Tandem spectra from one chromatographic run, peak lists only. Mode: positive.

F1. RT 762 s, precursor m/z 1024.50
intense (20-100%): [999.608	1000.614	1001.544	1002.072	1003.589	1003.738	1004.686	1004.862	1005.086	1005.240	1005.365	1005.473	1005.609	1005.870	1006.032	1006.444	1006.644	1006.776	1006.877	1007.569	1007.999	1008.128	1008.244	1008.328	1008.411	1008.720	1009.085	1009.542	1009.642	1009.757	1010.614	1011.063	1012.568	1012.733]

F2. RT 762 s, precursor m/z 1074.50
intense (20-100%): [1042.386	1051.439	1060.944	1061.728	1062.406	1062.616	1063.935	1064.085	1065.533	1070.471]

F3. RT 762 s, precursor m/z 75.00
intense (20-100%): [59.049	61.031]
moderate (5-20%): [53.002	53.038	55.054	60.081	69.048	71.069]
faint (0-5%): [60.052	63.998	72.081]

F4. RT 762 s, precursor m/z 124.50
intense (20-100%): [58.064	59.048	65.036	67.051	72.078	73.064	77.033	91.053	93.056	114.095	118.083	121.026]
moderate (5-20%): [51.021	53.038	55.052	56.054	59.070	61.029	61.057	70.062	79.052	80.027	80.049	81.068	84.042	84.954	85.064	95.053	100.073	104.067	105.069	108.084	109.011	109.074	117.063	122.096]

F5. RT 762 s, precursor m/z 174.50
intense (20-100%): [77.039	81.069	84.958	93.071	97.969	105.068	107.082	116.070	117.069	118.062	119.078	121.026	121.082	123.079	123.117	132.078	135.044	135.108	136.079	139.038	142.064	145.080	149.024	150.029	151.092	153.054	155.079	158.152	159.087	161.097	162.101	163.040	163.076	168.134	171.147	172.110]

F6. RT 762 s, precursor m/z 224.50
intense (20-100%): [181.086]
moderate (5-20%): [139.041	149.023	163.075	182.089	205.158]
faint (0-5%): [153.056]

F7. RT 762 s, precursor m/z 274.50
intense (20-100%): [149.023	181.085]
moderate (5-20%): [150.026	205.085	219.173	223.095]
faint (0-5%): [121.027	143.036	163.079	177.129	185.081	263.100	265.142]

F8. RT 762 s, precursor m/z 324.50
intense (20-100%): [299.137	314.232	315.132	316.140	316.246]
moderate (5-20%): [85.027	138.054	143.085	149.095	197.931	209.114	213.118	219.057	227.130	243.107	251.123	255.110	269.130	270.110	272.114	275.196	288.154	291.192	295.221	297.127	298.121	300.114	301.054	303.172	304.176	313.155	315.235	317.130	317.253	320.292	322.271]

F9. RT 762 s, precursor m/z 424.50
intense (20-100%): [319.244	337.252	354.279	412.285	413.286	414.299	415.306]
moderate (5-20%): [145.104	175.137	183.118	185.124	199.149	209.132	210.129	211.147	215.177	225.162	227.144	227.176	320.242	321.258	332.230	338.254	339.271	355.286	372.288	401.108	406.213	407.184	408.309	409.311	410.171	411.157	413.133	416.307	417.198]

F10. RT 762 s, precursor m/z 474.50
intense (20-100%): [412.284	430.295	464.282	465.286	466.312]
moderate (5-20%): [126.021	201.162	208.062	215.180	319.245	321.254	337.254	339.268	413.290	414.298	431.299	448.306	449.309	467.312]
faint (0-5%): [338.257	341.019	429.087	445.117]

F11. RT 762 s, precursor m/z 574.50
intense (20-100%): [560.245	561.242	562.241]
moderate (5-20%): [347.226	557.254	563.247]
faint (0-5%): [451.154	517.227	520.250	538.257	551.234	552.249	555.277	557.323	558.213	559.230	564.287	565.193	565.309	566.316	567.196	569.302	571.265	572.314]

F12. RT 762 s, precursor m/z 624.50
intense (20-100%): [317.187	355.070	371.199	381.315	399.327	414.300	415.314	417.339	560.243	576.214	610.181	611.189	612.186	618.382	619.352	620.352]
moderate (5-20%): [194.117	221.087	299.143	301.152	356.070	431.182	432.309	450.325	557.348	561.241	575.362	577.221	593.366	601.270	607.269	611.376	612.391	613.248	617.286	622.219]

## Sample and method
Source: Homo sapiens
Acquired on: TripleTOF 5600+
This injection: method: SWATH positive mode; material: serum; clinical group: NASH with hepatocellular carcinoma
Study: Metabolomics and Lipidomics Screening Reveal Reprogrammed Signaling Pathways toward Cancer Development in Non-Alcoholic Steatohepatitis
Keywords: NASH, HCC, Cancer, Metabolomics
